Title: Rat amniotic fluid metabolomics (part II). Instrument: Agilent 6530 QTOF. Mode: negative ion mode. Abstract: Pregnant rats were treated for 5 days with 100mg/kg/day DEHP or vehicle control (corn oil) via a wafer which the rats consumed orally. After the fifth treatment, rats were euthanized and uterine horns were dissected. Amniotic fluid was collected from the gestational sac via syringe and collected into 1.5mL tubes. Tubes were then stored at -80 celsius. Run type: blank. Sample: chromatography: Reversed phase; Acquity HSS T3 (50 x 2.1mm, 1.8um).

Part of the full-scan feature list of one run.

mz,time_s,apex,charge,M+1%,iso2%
359.007,60,2.8e4,1,14,4
264.947,60,1.6e4,1,9,-
190.978,60,6.0e5,1,6,2
380.990,60,3.9e4,1,15,-
110.971,60,1.3e4,1,8,-
146.943,62,1.5e4,-,-,-
156.972,63,1.2e4,1,6,-
134.992,64,2.5e4,-,-,-
147.030,66,3.1e4,1,7,-
279.041,67,2.0e4,-,-,-
173.009,69,2.9e4,1,8,-
128.036,70,3.3e5,-,-,-
257.078,70,2.2e4,1,15,-
372.105,70,2.1e4,1,19,-
129.036,70,2.1e4,-,-,-
185.994,70,1.6e4,-,-,-
240.049,70,1.2e4,1,11,-
130.050,74,2.9e4,1,8,-
151.026,75,3.8e4,1,8,-
117.019,77,1.3e5,1,5,-
180.066,77,7.9e4,1,10,1
424.136,78,1.8e4,1,20,-
361.090,78,1.7e4,1,18,-
279.039,80,1.1e5,1,11,32
243.063,80,2.3e4,1,13,-
289.068,80,1.5e4,1,13,-
189.040,81,2.0e4,-,-,-
333.094,81,1.6e4,1,16,-
147.030,83,1.6e4,-,-,-
151.026,84,2.5e4,1,8,-
232.028,87,1.5e4,-,-,-
188.003,87,1.7e4,-,-,-
130.087,88,9.3e4,1,7,-
130.051,89,3.1e4,-,-,-
253.092,89,1.3e4,1,14,4
203.049,90,1.2e4,1,12,8
197.068,91,2.1e4,-,-,-
198.074,91,1.5e4,-,-,-
215.043,91,1.4e4,-,-,-
103.040,95,3.2e4,1,5,-
171.027,95,1.3e4,-,-,-
161.987,97,3.9e4,-,-,-
129.061,99,6.2e4,-,-,-
229.069,104,1.1e4,-,-,-
286.073,106,1.4e4,1,17,-
326.088,108,1.6e4,-,-,-
267.074,108,1.1e4,1,13,-
196.020,110,1.3e4,-,-,-
160.044,110,3.2e5,1,8,5
343.077,110,3.6e4,-,-,-
321.095,110,3.0e4,1,16,13
228.031,111,2.5e4,1,9,7
218.002,111,1.8e4,-,-,-
182.046,111,4.0e4,1,10,2
204.981,118,2.1e4,-,-,-
115.040,128,7.6e4,-,-,-
326.088,133,4.0e4,1,16,3
174.956,141,1.2e4,1,4,-
230.013,144,5.0e4,1,11,-
188.986,148,2.5e5,1,7,5
351.133,148,2.1e4,1,23,4
164.072,149,2.9e5,1,10,1
232.059,149,4.0e4,1,14,-
683.267,149,1.9e4,1,43,11
222.030,149,1.1e4,1,12,31
117.056,150,1.8e4,1,7,-
217.065,154,1.6e4,1,11,-
165.042,155,2.5e4,1,8,-
174.956,161,1.4e4,-,-,-
172.992,179,3.2e5,1,7,-
174.982,179,1.8e4,-,-,-
368.972,179,1.2e4,1,18,-
117.056,180,1.4e4,1,9,-
174.958,192,1.4e4,1,5,-
279.989,197,1.4e4,1,13,9
212.003,198,2.5e5,1,9,5
218.996,201,1.4e4,1,10,7
185.043,209,1.4e4,1,8,-
117.056,209,1.3e5,1,7,-
257.101,209,3.0e4,1,10,2
229.155,212,2.1e4,1,12,2
571.285,213,4.1e4,1,29,6
271.070,213,2.8e4,-,-,-
203.083,214,4.5e5,1,12,26
407.173,214,1.2e5,1,25,58
429.155,214,5.0e4,1,26,59
239.059,214,1.8e4,1,16,59
213.005,214,1.2e4,-,-,-
261.041,215,1.6e4,1,16,58
181.050,228,2.5e4,1,10,-
203.001,229,2.6e4,1,9,6
254.081,232,6.5e4,1,12,33
218.105,232,5.7e4,1,13,1
195.052,243,1.8e4,1,9,-
461.124,256,1.7e4,1,23,8
129.056,258,6.3e5,1,6,1
281.101,258,4.7e4,1,13,-
197.043,259,3.1e4,1,9,2
187.015,259,1.2e4,-,-,-
153.019,264,2.0e4,1,8,2
